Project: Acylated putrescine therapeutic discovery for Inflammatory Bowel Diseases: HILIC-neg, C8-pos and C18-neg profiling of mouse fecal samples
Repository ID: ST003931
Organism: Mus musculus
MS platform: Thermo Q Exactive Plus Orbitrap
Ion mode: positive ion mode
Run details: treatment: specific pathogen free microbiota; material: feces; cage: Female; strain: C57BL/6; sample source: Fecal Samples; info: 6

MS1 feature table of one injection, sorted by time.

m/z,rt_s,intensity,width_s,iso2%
638.648,225,3.2e5,3,-
659.674,225,3.2e5,3,-
646.437,226,8.3e5,3,-
317.172,226,7.9e5,5,-
644.327,226,7.0e5,4,-
688.355,226,6.5e5,3,-
319.190,226,6.4e5,3,-
703.030,226,6.0e5,3,-
223.064,226,5.3e5,3,-
659.005,226,4.3e5,4,-
548.325,226,3.9e5,4,-
383.326,226,1.2e6,3,-
533.326,226,1.0e6,3,-
674.350,226,3.8e5,2,-
516.299,226,3.3e5,3,-
673.678,226,5.7e5,5,-
690.463,226,5.1e5,3,-
698.335,226,4.4e5,3,-
653.402,226,3.6e5,5,-
690.361,226,3.5e5,2,-
732.381,226,3.5e5,3,-
397.306,227,5.0e5,9,-
311.185,227,4.3e5,6,-
447.272,227,3.9e5,8,-
687.011,227,1.2e6,3,-
414.321,227,4.6e5,3,-
716.361,227,4.4e5,4,-
760.724,227,3.5e5,3,-
739.697,227,3.5e5,3,-
531.025,227,3.3e5,3,-
731.372,227,3.2e5,3,-
701.687,227,1.4e6,3,-
642.986,227,1.2e6,2,-
767.375,227,7.3e5,3,-
723.349,227,6.6e5,3,-
422.171,227,4.3e5,3,-
227.200,227,4.1e5,6,-
745.710,227,4.0e5,4,-
657.661,228,9.5e5,3,-
602.308,228,7.5e5,3,-
506.296,228,7.0e5,4,-
510.257,228,5.8e5,6,-
295.190,228,5.1e5,6,-
624.288,228,4.0e5,2,-
999.488,228,3.7e5,4,-
309.205,228,3.5e5,23,-
359.327,228,5.4e5,4,-
731.038,228,3.4e5,2,-
506.278,228,9.5e5,3,-
906.497,228,5.5e5,3,-
353.230,228,1.0e6,13,-
442.316,228,8.2e5,6,-
243.195,228,6.9e5,4,-
253.180,228,5.9e5,6,-
242.284,228,3.7e5,3,-
999.989,228,3.2e5,3,-
531.330,228,3.2e5,8,-
585.301,229,7.1e5,3,-
774.055,229,6.8e5,2,-
482.330,229,4.7e5,5,-
480.314,229,4.7e5,3,-
760.389,229,3.9e5,3,-
285.206,229,3.7e5,9,-
585.050,229,8.7e5,3,-
640.083,229,3.6e5,1,-
310.235,229,3.4e5,4,-
429.261,229,1.3e6,6,-
715.019,229,8.2e5,3,-
729.694,229,7.3e5,3,-
759.045,229,5.0e5,3,-
563.539,229,4.6e5,2,-
573.792,229,3.3e5,3,-
744.370,229,1.9e6,3,-
342.264,229,9.2e5,3,-
584.799,229,7.3e5,3,-
589.628,229,5.9e5,2,-
423.274,229,4.4e5,3,-
225.148,229,4.0e5,6,-
318.300,229,3.9e5,3,-
644.821,229,3.6e5,1,-
803.406,229,3.2e5,2,-
668.342,229,3.2e5,6,-
562.786,230,8.2e5,2,-
577.356,230,4.8e5,3,-
627.819,230,3.9e5,2,-
363.301,230,1.1e6,3,-
430.316,230,1.0e6,3,-
597.366,230,9.2e5,2,-
667.837,230,8.6e5,3,-
619.347,230,8.2e5,3,-
563.037,230,8.2e5,3,-
773.720,230,7.1e5,3,-
353.247,230,6.4e5,7,-
289.180,230,4.8e5,3,-
639.830,230,4.7e5,2,-
564.325,230,4.7e5,6,-
461.301,230,3.7e5,3,-
654.455,230,3.6e5,1,-
595.804,230,3.2e5,3,-
617.062,230,1.8e6,2,-
